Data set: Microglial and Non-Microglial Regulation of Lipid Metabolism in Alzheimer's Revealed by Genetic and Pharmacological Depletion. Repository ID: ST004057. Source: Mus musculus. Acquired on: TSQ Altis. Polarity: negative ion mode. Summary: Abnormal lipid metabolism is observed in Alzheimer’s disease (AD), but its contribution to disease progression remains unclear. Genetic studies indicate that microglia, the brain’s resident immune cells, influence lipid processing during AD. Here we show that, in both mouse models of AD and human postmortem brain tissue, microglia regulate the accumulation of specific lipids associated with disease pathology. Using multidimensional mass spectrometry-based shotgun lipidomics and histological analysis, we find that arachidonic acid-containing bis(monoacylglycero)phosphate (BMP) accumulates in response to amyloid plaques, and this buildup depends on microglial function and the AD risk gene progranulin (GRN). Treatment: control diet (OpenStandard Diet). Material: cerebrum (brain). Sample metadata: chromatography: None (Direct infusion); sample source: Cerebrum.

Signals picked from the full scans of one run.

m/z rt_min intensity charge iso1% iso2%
712.6 0.35 6.3e4 - - -
651.8 0.35 5.9e4 - - -
818.1 0.35 5.8e4 - - -
707.8 0.35 5.8e4 - - -
725.3 0.35 5.8e4 - - -
802.5 0.35 5.5e4 - - -
947.6 0.35 5.1e4 - - -
742.9 0.35 5.1e4 - - -
826.5 0.35 4.8e4 - - -
649.8 0.35 4.6e4 - - -
603.4 0.35 4.5e4 - - -
874.2 0.35 4.4e4 - - -
981.2 0.35 4.4e4 - - -
855.4 0.35 4.1e4 - - -
933.3 0.35 3.7e4 - - -
993.5 0.35 3.5e4 - - -
964.2 0.35 3.4e4 - - -
838.2 0.36 7.3e4 - - -
683.6 0.36 7.1e4 - - -
646.8 0.36 6.9e4 - - -
736.7 0.36 6.7e4 - - -
814.6 0.36 6.7e4 - - -
735.4 0.36 6.6e4 - - -
660.3 0.36 6.6e4 - - -
757.5 0.36 6.5e4 - - -
712.0 0.36 6.4e4 - - -
699.1 0.36 6.3e4 - - -
811.1 0.36 6.1e4 - - -
721.1 0.36 6.0e4 - - -
647.6 0.36 5.9e4 - - -
756.6 0.36 5.5e4 - - -
670.7 0.36 5.2e4 - - -
715.9 0.36 4.7e4 - - -
933.7 0.36 4.7e4 - - -
969.4 0.36 4.6e4 - - -
990.0 0.36 4.6e4 - - -
917.7 0.36 4.4e4 - - -
742.2 0.36 4.4e4 - - -
922.2 0.36 4.4e4 - - -
903.6 0.36 4.3e4 - - -
854.6 0.36 4.3e4 - - -
960.5 0.36 4.3e4 1 91 -
906.0 0.36 4.2e4 - - -
877.4 0.36 4.2e4 - - -
643.7 0.36 4.1e4 - - -
898.1 0.36 4.1e4 - - -
962.4 0.36 4.0e4 - - -
801.8 0.36 3.8e4 - - -
986.5 0.36 3.8e4 - - -
994.7 0.36 3.7e4 - - -
955.4 0.36 3.5e4 - - -
943.0 0.36 3.4e4 - - -
976.6 0.36 3.2e4 - - -
872.9 0.36 2.3e4 - - -
946.0 0.36 2.0e4 - - -
816.1 0.37 7.1e4 - - -
668.8 0.37 7.0e4 - - -
752.9 0.37 7.0e4 - - -
676.8 0.37 6.9e4 - - -
880.4 0.37 6.5e4 1 61 -
691.4 0.37 6.3e4 - - -
721.8 0.37 6.1e4 - - -
807.5 0.37 6.0e4 - - -
733.6 0.37 6.0e4 - - -
714.0 0.37 5.8e4 - - -
690.2 0.37 5.8e4 - - -
694.0 0.37 5.8e4 - - -
649.1 0.37 5.7e4 - - -
709.7 0.37 5.6e4 - - -
667.8 0.37 5.6e4 - - -
688.8 0.37 5.6e4 - - -
611.8 0.37 5.4e4 - - -
682.1 0.37 5.2e4 - - -
803.3 0.37 5.1e4 - - -
703.8 0.37 4.9e4 - - -
955.7 0.37 4.7e4 1 76 -
648.2 0.37 4.7e4 - - -
984.5 0.37 4.7e4 1 64 -
696.7 0.37 4.4e4 - - -
929.8 0.37 4.4e4 - - -
982.0 0.37 4.4e4 1 46 -
874.8 0.37 4.2e4 - - -
610.4 0.37 4.0e4 - - -
656.2 0.37 4.0e4 - - -
958.5 0.37 3.9e4 1 91 -
928.7 0.37 3.7e4 - - -
939.4 0.37 3.5e4 1 89 -
993.7 0.37 2.9e4 - - -
990.6 0.37 2.8e4 - - -
786.1 0.39 7.7e4 1 61 -
720.3 0.39 7.6e4 - - -
734.4 0.39 7.5e4 - - -
740.7 0.39 6.5e4 - - -
759.5 0.39 6.4e4 - - -
641.8 0.39 6.4e4 - - -
833.1 0.39 6.1e4 - - -
732.8 0.39 6.0e4 - - -
695.8 0.39 5.6e4 - - -
717.6 0.39 5.5e4 - - -
626.6 0.39 5.2e4 - - -
